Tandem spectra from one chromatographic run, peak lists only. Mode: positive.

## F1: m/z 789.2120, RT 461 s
[70.068, 30%]; [104.055, 30%]; [159.081, 15%]; [162.931, 15%]; [184.080, 100%]; [206.061, 30%]; [212.883, 30%]; [214.094, 30%]; [367.154, 30%]; [772.393, 30%]

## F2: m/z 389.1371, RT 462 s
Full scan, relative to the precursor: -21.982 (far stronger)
[86.098, 6%]; [104.110, 30%]; [122.075, 11%]; [128.075, 7%]; [130.090, 6%]; [146.988, 33%]; [152.057, 13%]; [206.061, 100%]; [225.127, 18%]; [273.157, 6%]

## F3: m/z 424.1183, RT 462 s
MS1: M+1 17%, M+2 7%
[156.015, 13%]; [174.027, 10%]; [192.039, 93%]; [214.024, 47%]; [241.037, 13%]; [259.048, 100%]; [260.032, 20%]; [277.064, 12%]; [295.069, 13%]; [349.082, 20%]

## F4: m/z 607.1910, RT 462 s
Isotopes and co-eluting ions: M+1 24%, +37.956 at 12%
[125.004, 1%]; [184.082, 100%]; [192.041, 5%]; [214.022, 4%]; [259.052, 6%]; [260.032, 1%]; [277.059, 1%]; [295.072, 1%]; [349.087, 1%]; [509.101, 1%]

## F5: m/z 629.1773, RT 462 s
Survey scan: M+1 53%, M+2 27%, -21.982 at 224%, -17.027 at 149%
[84.046, 1%]; [104.112, 2%]; [146.986, 4%]; [184.078, 30%]; [206.063, 100%]; [311.359, 1%]; [363.089, 1%]; [364.088, 1%]; [367.141, 1%]; [531.096, 4%]

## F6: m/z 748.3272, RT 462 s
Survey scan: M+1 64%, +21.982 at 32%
[126.057, 23%]; [184.078, 30%]; [185.101, 48%]; [204.093, 67%]; [206.063, 27%]; [366.161, 51%]; [384.167, 70%]; [528.217, 100%]; [546.220, 82%]; [731.303, 32%]

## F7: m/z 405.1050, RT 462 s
[86.100, 13%]; [97.034, 100%]; [106.887, 13%]; [131.001, 13%]; [162.961, 13%]; [167.092, 13%]; [184.212, 13%]; [185.932, 13%]; [193.069, 13%]; [222.045, 26%]

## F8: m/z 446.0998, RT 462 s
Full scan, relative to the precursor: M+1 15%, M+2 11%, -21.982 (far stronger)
[167.050, 13%]; [173.002, 8%]; [221.064, 19%]; [278.090, 15%]; [279.073, 38%]; [296.094, 29%]; [317.054, 80%]; [401.084, 11%]; [427.997, 11%]; [446.103, 100%]

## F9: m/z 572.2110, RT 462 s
[184.076, 100%]; [206.069, 24%]; [220.079, 24%]; [268.053, 24%]; [277.062, 24%]; [279.066, 24%]; [296.097, 24%]; [305.151, 24%]; [317.059, 49%]; [389.133, 91%]

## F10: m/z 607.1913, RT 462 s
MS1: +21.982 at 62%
[86.097, 2%]; [184.080, 100%]

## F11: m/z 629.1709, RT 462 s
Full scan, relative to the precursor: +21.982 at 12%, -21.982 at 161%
[86.102, 1%]; [104.114, 1%]; [146.986, 8%]; [177.038, 1%]; [184.078, 29%]; [206.063, 100%]; [355.081, 1%]; [531.100, 2%]; [611.164, 2%]; [629.170, 5%]

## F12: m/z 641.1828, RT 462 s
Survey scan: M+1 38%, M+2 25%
[184.078, 19%]; [206.057, 38%]; [231.049, 19%]; [336.103, 19%]; [362.064, 19%]; [409.103, 25%]; [437.096, 36%]; [512.138, 73%]; [566.150, 79%]; [641.188, 100%]

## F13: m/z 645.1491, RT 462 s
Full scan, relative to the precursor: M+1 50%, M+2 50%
[41.930, 14%]; [70.070, 14%]; [104.111, 21%]; [162.956, 21%]; [184.082, 35%]; [222.041, 100%]; [387.068, 28%]; [516.118, 35%]; [641.177, 21%]; [645.158, 73%]

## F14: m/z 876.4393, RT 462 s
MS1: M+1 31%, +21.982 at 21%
[104.110, 2%]; [184.076, 2%]; [222.037, 2%]; [367.144, 2%]; [645.151, 2%]; [743.084, 2%]; [858.430, 5%]; [859.418, 7%]; [873.758, 2%]; [876.439, 100%]

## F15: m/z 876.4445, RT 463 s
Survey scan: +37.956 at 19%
[70.066, 1%]; [86.094, 1%]; [184.082, 1%]; [367.155, 1%]; [771.411, 1%]; [858.438, 2%]; [859.418, 5%]; [873.753, 1%]; [876.447, 100%]

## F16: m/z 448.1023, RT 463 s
[104.107, 40%]; [150.153, 20%]; [184.083, 40%]; [222.103, 40%]; [222.896, 40%]; [224.809, 80%]; [225.005, 40%]; [226.769, 40%]; [252.083, 100%]; [319.064, 40%]

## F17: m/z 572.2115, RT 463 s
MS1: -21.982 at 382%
[104.110, 15%]; [131.953, 5%]; [184.080, 100%]; [206.061, 25%]; [305.146, 15%]; [389.138, 63%]; [441.053, 10%]; [528.137, 10%]; [540.252, 10%]; [572.217, 20%]

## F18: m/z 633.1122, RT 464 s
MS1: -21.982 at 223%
[104.110, 6%]; [158.109, 3%]; [184.080, 100%]; [185.076, 3%]; [186.914, 3%]; [198.985, 3%]; [205.132, 3%]; [206.059, 6%]; [206.788, 3%]; [286.034, 12%]

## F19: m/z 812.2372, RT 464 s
[86.098, 19%]; [184.080, 47%]; [233.149, 19%]; [268.073, 19%]; [319.958, 19%]; [367.154, 28%]; [374.135, 19%]; [389.141, 100%]; [626.289, 19%]; [798.426, 28%]

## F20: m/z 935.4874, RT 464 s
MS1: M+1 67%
[70.066, 15%]; [72.081, 15%]; [109.851, 15%]; [184.082, 15%]; [367.152, 15%]; [375.147, 15%]; [389.135, 15%]; [812.029, 30%]; [812.237, 22%]; [935.477, 100%]

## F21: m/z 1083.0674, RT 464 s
[184.080, 15%]; [364.150, 15%]; [367.149, 25%]; [892.961, 20%]; [957.505, 25%]; [1022.022, 69%]; [1022.530, 31%]; [1065.536, 20%]; [1074.555, 100%]; [1075.048, 68%]

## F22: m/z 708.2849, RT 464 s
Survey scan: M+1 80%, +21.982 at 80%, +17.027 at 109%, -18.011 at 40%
[70.068, 9%]; [163.067, 12%]; [168.069, 12%]; [184.078, 14%]; [204.095, 100%]; [222.103, 60%]; [366.161, 23%]; [384.167, 26%]; [546.230, 12%]; [690.272, 13%]

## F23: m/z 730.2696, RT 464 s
[45.039, 2%]; [70.068, 2%]; [86.096, 2%]; [152.949, 2%]; [184.076, 8%]; [204.099, 2%]; [209.169, 2%]; [224.978, 2%]; [367.152, 14%]; [730.262, 100%]

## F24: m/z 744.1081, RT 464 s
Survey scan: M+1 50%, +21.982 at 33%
[70.067, 39%]; [72.082, 15%]; [136.066, 26%]; [232.090, 12%]; [428.054, 19%]; [508.023, 49%]; [524.078, 42%]; [604.051, 100%]; [622.054, 59%]; [730.254, 19%]

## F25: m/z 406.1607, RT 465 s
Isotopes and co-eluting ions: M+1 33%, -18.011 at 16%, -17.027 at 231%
[84.046, 33%]; [102.061, 22%]; [130.055, 50%]; [148.063, 100%]; [168.069, 14%]; [184.082, 18%]; [214.078, 24%]; [241.087, 12%]; [260.087, 13%]; [277.108, 26%]

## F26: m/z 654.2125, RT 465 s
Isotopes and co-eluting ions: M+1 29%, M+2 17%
[171.081, 13%]; [355.084, 8%]; [381.099, 5%]; [484.133, 7%]; [525.167, 34%]; [550.143, 9%]; [562.147, 11%]; [636.211, 7%]; [637.187, 12%]; [654.214, 100%]

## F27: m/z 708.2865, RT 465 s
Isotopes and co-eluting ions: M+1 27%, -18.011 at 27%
[126.059, 15%]; [168.069, 12%]; [184.078, 19%]; [204.091, 100%]; [222.110, 47%]; [366.159, 18%]; [384.167, 34%]; [525.154, 15%]; [546.224, 14%]; [654.203, 29%]

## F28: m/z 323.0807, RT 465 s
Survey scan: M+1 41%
[76.042, 25%]; [84.048, 51%]; [86.104, 38%]; [104.110, 100%]; [130.057, 64%]; [131.051, 64%]; [145.069, 25%]; [162.954, 51%]; [177.036, 25%]; [282.055, 38%]

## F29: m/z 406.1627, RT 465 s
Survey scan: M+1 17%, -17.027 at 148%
[84.047, 28%]; [102.059, 16%]; [130.053, 50%]; [148.067, 100%]; [168.072, 8%]; [196.068, 14%]; [214.078, 20%]; [259.100, 8%]; [260.080, 11%]; [277.115, 26%]

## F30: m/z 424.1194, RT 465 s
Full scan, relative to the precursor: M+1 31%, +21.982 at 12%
[156.015, 25%]; [174.029, 13%]; [192.037, 68%]; [214.025, 39%]; [241.041, 14%]; [259.048, 100%]; [260.026, 22%]; [277.055, 19%]; [295.067, 28%]; [349.085, 17%]

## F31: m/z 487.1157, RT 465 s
[86.099, 9%]; [104.108, 53%]; [136.064, 52%]; [146.981, 9%]; [162.026, 9%]; [179.056, 28%]; [206.061, 100%]; [259.055, 14%]; [389.141, 54%]; [428.017, 26%]

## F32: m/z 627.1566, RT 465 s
[184.084, 50%]; [206.063, 50%]; [223.083, 50%]; [307.062, 50%]; [367.157, 50%]; [369.115, 50%]; [389.130, 75%]; [409.091, 50%]; [426.126, 50%]; [529.132, 100%]

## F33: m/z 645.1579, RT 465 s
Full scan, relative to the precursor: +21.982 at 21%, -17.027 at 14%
[179.052, 11%]; [231.053, 11%]; [245.071, 11%]; [387.065, 100%]; [441.074, 34%]; [498.114, 11%]; [516.111, 79%]; [570.126, 27%]; [627.148, 22%]; [645.158, 81%]

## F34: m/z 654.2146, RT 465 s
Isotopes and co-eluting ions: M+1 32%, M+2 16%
[171.089, 11%]; [355.086, 8%]; [381.102, 5%]; [484.130, 10%]; [525.164, 26%]; [550.140, 7%]; [562.147, 14%]; [636.201, 9%]; [637.176, 12%]; [654.217, 100%]

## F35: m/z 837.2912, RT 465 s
[70.067, 12%]; [146.068, 12%]; [184.078, 100%]; [381.113, 12%]; [421.108, 12%]; [525.164, 23%]; [529.165, 12%]; [562.144, 17%]; [654.217, 88%]; [837.293, 60%]

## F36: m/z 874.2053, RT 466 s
[70.067, 60%]; [72.083, 60%]; [86.099, 40%]; [184.082, 100%]; [336.236, 40%]; [343.699, 40%]; [367.149, 40%]; [447.686, 40%]; [550.235, 40%]; [691.322, 40%]

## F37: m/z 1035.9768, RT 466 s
[136.082, 24%]; [184.080, 61%]; [226.128, 24%]; [367.155, 49%]; [588.796, 24%]; [694.400, 24%]; [719.317, 24%]; [845.467, 24%]; [869.923, 24%]; [1035.967, 100%]

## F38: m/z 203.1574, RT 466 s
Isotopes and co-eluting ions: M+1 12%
[46.066, 7%]; [70.067, 100%]; [71.061, 45%]; [72.080, 6%]; [86.101, 2%]; [88.090, 13%]; [115.091, 2%]; [116.076, 15%]; [158.132, 6%]; [162.952, 10%]

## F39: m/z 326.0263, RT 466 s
[59.052, 16%]; [70.067, 31%]; [86.101, 31%]; [97.033, 23%]; [98.036, 23%]; [146.984, 100%]; [185.086, 23%]; [206.064, 55%]; [207.002, 23%]; [266.070, 31%]

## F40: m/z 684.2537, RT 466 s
[70.068, 21%]; [85.032, 54%]; [104.111, 21%]; [145.048, 43%]; [147.071, 21%]; [163.063, 67%]; [325.132, 91%]; [355.083, 43%]; [429.098, 100%]; [555.190, 54%]

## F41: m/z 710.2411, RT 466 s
[72.081, 9%]; [86.099, 9%]; [120.086, 9%]; [143.139, 9%]; [184.079, 14%]; [222.103, 9%]; [389.132, 28%]; [581.173, 35%]; [692.229, 18%]; [710.245, 100%]

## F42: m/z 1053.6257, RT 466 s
[184.083, 6%]; [633.380, 2%]; [746.471, 6%]; [803.476, 2%]; [1011.342, 2%]; [1011.597, 4%]; [1011.861, 2%]; [1025.861, 9%]; [1026.095, 6%]; [1053.626, 100%]

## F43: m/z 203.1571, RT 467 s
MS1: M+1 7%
[46.066, 10%]; [57.045, 1%]; [70.067, 100%]; [71.061, 24%]; [72.082, 4%]; [86.098, 2%]; [88.091, 11%]; [116.074, 17%]; [158.132, 6%]; [162.950, 2%]

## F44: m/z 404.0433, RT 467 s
[60.058, 5%]; [70.065, 24%]; [86.098, 5%]; [88.095, 5%]; [94.041, 5%]; [95.023, 5%]; [97.026, 5%]; [104.107, 5%]; [112.055, 100%]; [184.081, 13%]

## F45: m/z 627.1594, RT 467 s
[70.067, 34%]; [184.077, 85%]; [211.029, 100%]; [223.082, 68%]; [231.055, 68%]; [307.071, 51%]; [369.111, 68%]; [498.118, 92%]; [609.193, 51%]; [627.164, 85%]

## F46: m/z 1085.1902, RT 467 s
[86.099, 6%]; [136.065, 9%]; [149.859, 6%]; [184.077, 15%]; [232.096, 6%]; [410.042, 9%]; [508.019, 12%]; [604.039, 25%]; [622.071, 12%]; [1085.198, 100%]

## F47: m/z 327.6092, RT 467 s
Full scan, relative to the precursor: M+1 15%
[74.008, 6%]; [76.043, 6%]; [84.047, 100%]; [114.056, 6%]; [130.053, 39%]; [142.038, 9%]; [171.081, 37%]; [177.040, 11%]; [243.051, 8%]; [245.071, 9%]

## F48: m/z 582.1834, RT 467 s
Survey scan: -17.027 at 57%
[184.084, 15%]; [231.060, 12%]; [235.027, 12%]; [340.077, 15%]; [355.092, 36%]; [453.151, 28%]; [484.133, 19%]; [564.178, 15%]; [565.157, 45%]; [582.178, 100%]

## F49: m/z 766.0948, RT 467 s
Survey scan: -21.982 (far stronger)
[70.067, 24%]; [72.081, 11%]; [184.082, 26%]; [232.086, 11%]; [325.133, 11%]; [432.016, 21%]; [490.975, 18%]; [530.006, 89%]; [626.029, 100%]; [644.034, 65%]

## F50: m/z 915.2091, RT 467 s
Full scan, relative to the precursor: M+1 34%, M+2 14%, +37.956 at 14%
[70.067, 2%]; [72.085, 1%]; [179.050, 2%]; [184.084, 2%]; [185.090, 1%]; [308.102, 24%]; [583.067, 6%]; [614.127, 2%]; [709.903, 2%]; [712.121, 100%]

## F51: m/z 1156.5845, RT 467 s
[184.084, 13%]; [308.107, 8%]; [367.163, 13%]; [672.478, 8%]; [712.136, 44%]; [915.172, 8%]; [915.367, 8%]; [1030.524, 8%]; [1107.580, 8%]; [1156.584, 100%]

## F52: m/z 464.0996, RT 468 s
[97.031, 2%]; [136.066, 2%]; [162.080, 3%]; [184.082, 2%]; [192.068, 2%]; [206.075, 5%]; [216.061, 2%]; [234.075, 3%]; [252.083, 100%]; [464.103, 5%]

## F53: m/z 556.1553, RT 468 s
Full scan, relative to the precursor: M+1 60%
[130.058, 18%]; [184.078, 18%]; [235.027, 18%]; [252.081, 87%]; [288.075, 18%]; [297.077, 18%]; [298.061, 100%]; [352.077, 27%]; [427.122, 45%]; [481.126, 27%]

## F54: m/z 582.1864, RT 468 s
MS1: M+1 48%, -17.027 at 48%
[209.060, 40%]; [258.067, 40%]; [298.066, 40%]; [309.079, 40%]; [355.089, 100%]; [409.099, 40%]; [427.119, 40%]; [453.145, 100%]; [484.136, 80%]; [565.150, 100%]

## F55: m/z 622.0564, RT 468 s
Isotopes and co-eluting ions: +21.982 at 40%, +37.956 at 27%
[66.959, 12%]; [97.031, 12%]; [131.064, 12%]; [136.066, 76%]; [184.088, 23%]; [410.047, 23%]; [507.761, 35%]; [508.027, 100%]; [543.269, 23%]; [604.052, 35%]

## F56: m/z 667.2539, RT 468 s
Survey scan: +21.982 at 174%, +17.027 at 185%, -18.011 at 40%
[74.032, 50%]; [86.900, 50%]; [90.033, 50%]; [117.917, 50%]; [127.042, 100%]; [145.057, 100%]; [146.840, 50%]; [156.968, 50%]; [437.407, 100%]; [599.535, 100%]

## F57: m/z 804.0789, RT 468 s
[70.068, 50%]; [565.160, 50%]; [585.350, 50%]; [626.064, 50%]; [628.000, 50%]; [644.070, 50%]; [646.004, 75%]; [664.020, 50%]; [765.920, 75%]; [768.065, 100%]

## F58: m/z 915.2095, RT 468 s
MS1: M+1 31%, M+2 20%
[179.058, 2%]; [184.088, 3%]; [204.089, 2%]; [308.104, 22%]; [420.131, 2%]; [583.084, 4%]; [632.166, 3%]; [712.121, 100%]; [915.223, 7%]

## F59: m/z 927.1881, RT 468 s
[176.039, 3%]; [184.080, 100%]; [247.262, 3%]; [308.099, 9%]; [464.091, 6%]; [712.117, 24%]; [787.118, 9%]; [805.129, 31%]; [915.197, 6%]; [927.196, 27%]

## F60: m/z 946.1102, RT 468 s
[70.066, 16%]; [86.103, 16%]; [136.063, 16%]; [184.084, 32%]; [213.203, 16%]; [345.181, 16%]; [428.043, 16%]; [542.087, 60%]; [805.129, 24%]; [946.112, 100%]

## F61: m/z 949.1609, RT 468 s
[70.063, 25%]; [86.099, 25%]; [184.082, 94%]; [348.093, 25%]; [542.097, 25%]; [809.125, 25%]; [824.347, 25%]; [827.122, 100%]; [873.470, 25%]; [946.138, 25%]

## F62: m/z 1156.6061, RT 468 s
[80.108, 50%]; [104.873, 50%]; [184.091, 50%]; [204.125, 50%]; [209.127, 50%]; [226.818, 50%]; [280.092, 50%]; [297.326, 50%]; [367.136, 100%]; [949.180, 100%]

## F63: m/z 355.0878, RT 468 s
[82.114, 50%]; [106.069, 50%]; [131.046, 50%]; [163.042, 50%]; [164.852, 50%]; [177.044, 100%]; [179.052, 50%]; [208.247, 50%]; [217.117, 50%]; [235.044, 100%]

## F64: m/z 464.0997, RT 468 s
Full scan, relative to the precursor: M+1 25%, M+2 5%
[136.064, 3%]; [162.085, 1%]; [206.081, 1%]; [234.069, 2%]; [252.085, 100%]; [464.102, 2%]

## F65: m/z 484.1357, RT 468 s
[130.053, 14%]; [177.032, 30%]; [179.052, 11%]; [209.011, 14%]; [211.029, 35%]; [231.051, 37%]; [235.026, 23%]; [252.083, 89%]; [355.091, 100%]; [409.099, 14%]

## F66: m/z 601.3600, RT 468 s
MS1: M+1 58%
[70.066, 7%]; [126.062, 7%]; [177.049, 7%]; [213.129, 24%]; [310.187, 33%]; [355.081, 18%]; [407.248, 95%]; [487.739, 18%]; [504.296, 18%]; [601.353, 100%]

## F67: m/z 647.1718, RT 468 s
[60.082, 1%]; [86.098, 5%]; [125.000, 2%]; [159.968, 1%]; [166.081, 1%]; [167.048, 1%]; [184.082, 100%]; [389.055, 2%]; [407.242, 6%]; [601.353, 5%]

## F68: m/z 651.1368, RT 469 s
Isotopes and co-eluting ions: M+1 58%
[126.977, 1%]; [184.080, 6%]; [344.032, 5%]; [378.019, 5%]; [522.082, 10%]; [576.087, 3%]; [588.372, 2%]; [594.970, 2%]; [633.130, 5%]; [651.136, 100%]

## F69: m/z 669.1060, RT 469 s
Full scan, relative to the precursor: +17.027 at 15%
[184.076, 8%]; [206.059, 8%]; [260.990, 6%]; [364.032, 8%]; [395.993, 27%]; [437.025, 8%]; [540.056, 10%]; [594.069, 16%]; [651.139, 22%]; [669.103, 100%]

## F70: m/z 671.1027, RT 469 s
[274.115, 11%]; [288.074, 7%]; [322.954, 11%]; [364.013, 7%]; [397.984, 18%]; [542.050, 11%]; [596.061, 14%]; [653.102, 11%]; [669.106, 19%]; [671.104, 100%]

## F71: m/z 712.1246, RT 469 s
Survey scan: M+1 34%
[70.067, 15%]; [97.027, 15%]; [179.060, 15%]; [203.072, 15%]; [233.070, 30%]; [308.109, 100%]; [366.000, 30%]; [583.050, 30%]; [614.182, 30%]; [671.111, 46%]

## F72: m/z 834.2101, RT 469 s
[104.108, 7%]; [136.067, 9%]; [184.080, 4%]; [222.036, 11%]; [232.093, 7%]; [490.013, 9%]; [508.020, 36%]; [604.044, 100%]; [622.068, 21%]; [744.155, 7%]

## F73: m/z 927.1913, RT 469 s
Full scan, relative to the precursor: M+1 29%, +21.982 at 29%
[70.066, 8%]; [172.110, 8%]; [184.080, 100%]; [196.229, 8%]; [222.032, 8%]; [464.099, 31%]; [805.132, 31%]; [834.221, 16%]; [845.932, 16%]; [927.186, 31%]

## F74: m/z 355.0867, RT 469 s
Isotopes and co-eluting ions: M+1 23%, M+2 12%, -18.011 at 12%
[104.114, 50%]; [112.039, 50%]; [130.053, 50%]; [131.049, 100%]; [163.045, 50%]; [177.042, 100%]; [186.083, 50%]; [190.907, 50%]; [205.793, 43%]; [235.024, 50%]

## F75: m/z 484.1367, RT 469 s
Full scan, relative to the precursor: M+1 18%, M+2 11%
[130.052, 13%]; [131.049, 13%]; [177.038, 61%]; [199.080, 15%]; [209.015, 19%]; [211.033, 18%]; [231.051, 52%]; [235.029, 40%]; [355.086, 100%]; [409.096, 14%]

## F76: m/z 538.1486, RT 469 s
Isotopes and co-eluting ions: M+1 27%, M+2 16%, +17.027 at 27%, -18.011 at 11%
[155.086, 11%]; [199.074, 11%]; [211.027, 11%]; [231.051, 100%]; [265.035, 18%]; [281.062, 11%]; [283.049, 15%]; [355.091, 20%]; [409.093, 40%]; [538.151, 88%]

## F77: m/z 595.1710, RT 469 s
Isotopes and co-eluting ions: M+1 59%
[181.070, 17%]; [184.087, 17%]; [231.051, 34%]; [256.104, 26%]; [265.037, 17%]; [277.986, 17%]; [288.077, 43%]; [340.076, 34%]; [466.118, 43%]; [595.179, 100%]

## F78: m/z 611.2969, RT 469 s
[177.040, 12%]; [184.080, 100%]; [221.093, 12%]; [288.067, 17%]; [303.060, 12%]; [353.074, 12%]; [355.089, 17%]; [356.090, 12%]; [421.096, 23%]; [595.172, 17%]

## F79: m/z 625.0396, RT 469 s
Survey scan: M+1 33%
[129.108, 60%]; [171.153, 40%]; [184.076, 40%]; [204.091, 40%]; [384.762, 40%]; [461.327, 40%]; [484.321, 40%]; [506.112, 40%]; [572.342, 40%]; [625.044, 100%]

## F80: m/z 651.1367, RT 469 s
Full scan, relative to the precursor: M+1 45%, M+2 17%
[204.095, 2%]; [312.078, 2%]; [326.030, 2%]; [344.037, 5%]; [378.035, 3%]; [522.089, 15%]; [576.114, 2%]; [625.051, 3%]; [633.127, 5%]; [651.136, 100%]

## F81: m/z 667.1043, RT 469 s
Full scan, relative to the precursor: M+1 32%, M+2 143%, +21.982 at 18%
[184.076, 5%]; [288.074, 7%]; [360.002, 7%]; [394.005, 9%]; [435.011, 7%]; [538.072, 7%]; [592.067, 9%]; [649.097, 13%]; [651.139, 38%]; [667.098, 100%]

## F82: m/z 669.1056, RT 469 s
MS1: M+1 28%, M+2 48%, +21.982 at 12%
[184.082, 4%]; [320.967, 5%]; [364.029, 6%]; [396.002, 18%]; [437.025, 5%]; [540.053, 6%]; [594.072, 14%]; [651.100, 8%]; [667.123, 5%]; [669.106, 100%]

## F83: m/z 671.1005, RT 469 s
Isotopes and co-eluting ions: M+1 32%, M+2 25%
[322.956, 14%]; [366.030, 6%]; [397.987, 30%]; [439.022, 9%]; [542.047, 17%]; [542.155, 9%]; [596.068, 13%]; [653.077, 6%]; [669.095, 15%]; [671.104, 100%]

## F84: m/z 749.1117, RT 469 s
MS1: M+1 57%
[49.063, 2%]; [70.067, 2%]; [344.048, 4%]; [397.990, 4%]; [522.082, 6%]; [542.050, 4%]; [633.120, 4%]; [651.132, 100%]; [671.093, 17%]; [684.396, 4%]

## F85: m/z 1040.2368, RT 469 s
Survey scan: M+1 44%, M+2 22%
[48.971, 3%]; [52.028, 3%]; [54.076, 3%]; [84.101, 3%]; [484.136, 6%]; [613.180, 100%]; [615.168, 6%]; [651.143, 25%]; [739.459, 6%]; [1040.241, 13%]

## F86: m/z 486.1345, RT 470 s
[131.049, 31%]; [136.071, 21%]; [177.040, 21%]; [179.056, 31%]; [184.078, 21%]; [231.057, 31%]; [233.048, 21%]; [235.011, 21%]; [274.066, 100%]; [357.091, 68%]

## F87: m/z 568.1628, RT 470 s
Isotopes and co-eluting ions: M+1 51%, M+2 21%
[136.064, 30%]; [177.034, 92%]; [231.057, 50%]; [243.046, 30%]; [245.070, 30%]; [265.044, 30%]; [306.082, 30%]; [346.069, 30%]; [421.105, 100%]; [550.156, 52%]

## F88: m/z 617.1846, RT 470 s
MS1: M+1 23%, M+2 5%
[177.042, 3%]; [231.053, 12%]; [235.029, 4%]; [355.091, 100%]; [359.083, 4%]; [409.108, 18%]; [484.139, 54%]; [538.154, 19%]; [595.183, 15%]; [613.187, 38%]

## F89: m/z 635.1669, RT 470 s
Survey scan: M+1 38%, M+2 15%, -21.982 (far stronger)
[278.082, 1%]; [296.099, 1%]; [362.061, 4%]; [377.068, 4%]; [488.117, 1%]; [506.118, 24%]; [542.122, 1%]; [617.154, 4%]; [618.138, 1%]; [635.166, 100%]

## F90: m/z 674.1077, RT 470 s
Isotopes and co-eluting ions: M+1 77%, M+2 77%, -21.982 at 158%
[277.031, 4%]; [279.046, 4%]; [323.012, 9%]; [369.023, 19%]; [370.039, 4%]; [488.099, 4%]; [506.134, 18%]; [617.154, 6%]; [635.176, 100%]; [674.114, 8%]

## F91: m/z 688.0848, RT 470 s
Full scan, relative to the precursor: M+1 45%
[70.074, 6%]; [126.062, 12%]; [138.033, 6%]; [150.066, 18%]; [168.069, 24%]; [186.083, 6%]; [248.036, 18%]; [266.050, 18%]; [284.060, 100%]; [674.096, 12%]

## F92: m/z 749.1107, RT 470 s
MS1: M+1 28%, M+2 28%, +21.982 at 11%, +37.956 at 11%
[70.067, 2%]; [128.955, 2%]; [184.082, 2%]; [191.072, 2%]; [206.075, 2%]; [248.038, 2%]; [268.985, 2%]; [284.067, 5%]; [633.120, 3%]; [651.132, 100%]

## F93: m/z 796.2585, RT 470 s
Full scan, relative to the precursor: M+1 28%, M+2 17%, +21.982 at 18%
[184.080, 100%]; [651.143, 1%]; [796.264, 3%]

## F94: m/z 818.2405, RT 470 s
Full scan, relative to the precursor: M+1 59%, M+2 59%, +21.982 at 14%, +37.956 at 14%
[70.068, 4%]; [104.108, 4%]; [184.078, 82%]; [206.059, 38%]; [635.162, 9%]; [689.195, 4%]; [796.272, 4%]; [796.462, 4%]; [800.222, 4%]; [818.245, 100%]

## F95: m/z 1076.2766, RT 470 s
[167.819, 5%]; [184.080, 10%]; [199.221, 5%]; [206.065, 10%]; [256.104, 5%]; [258.058, 5%]; [260.132, 5%]; [265.024, 5%]; [613.194, 100%]; [818.241, 39%]

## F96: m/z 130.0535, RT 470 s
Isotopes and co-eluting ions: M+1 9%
[41.041, 25%]; [43.028, 25%]; [43.984, 25%]; [44.917, 21%]; [50.027, 21%]; [56.051, 25%]; [67.054, 50%]; [68.048, 25%]; [70.069, 75%]; [84.047, 100%]

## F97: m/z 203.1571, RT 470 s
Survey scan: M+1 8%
[46.066, 16%]; [70.067, 100%]; [71.062, 29%]; [72.083, 4%]; [88.089, 12%]; [112.089, 1%]; [116.073, 13%]; [158.134, 12%]

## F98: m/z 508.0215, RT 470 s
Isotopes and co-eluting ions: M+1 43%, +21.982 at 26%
[84.047, 96%]; [130.057, 58%]; [131.051, 11%]; [136.064, 100%]; [177.034, 17%]; [179.060, 14%]; [231.055, 31%]; [235.031, 11%]; [410.040, 26%]; [428.049, 27%]

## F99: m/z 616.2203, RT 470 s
[231.047, 17%]; [356.091, 25%]; [357.083, 90%]; [358.088, 89%]; [411.103, 19%]; [412.098, 26%]; [486.135, 29%]; [487.137, 100%]; [541.154, 31%]; [598.176, 29%]

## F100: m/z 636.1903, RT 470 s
[362.058, 12%]; [363.067, 9%]; [377.066, 9%]; [378.073, 10%]; [487.134, 11%]; [506.115, 28%]; [507.121, 100%]; [616.201, 9%]; [618.166, 26%]; [619.152, 9%]

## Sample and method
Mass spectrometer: ABI Sciex 6600 TripleTOF
Run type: pooled QC
Sample: treatment: quality control; sample source: MCF-7 cell; material: Breast cancer cells; chromatography: Reversed phase; ACQUITY UPLC BEH Amide (100 x 2.1mm,1.7um)
Data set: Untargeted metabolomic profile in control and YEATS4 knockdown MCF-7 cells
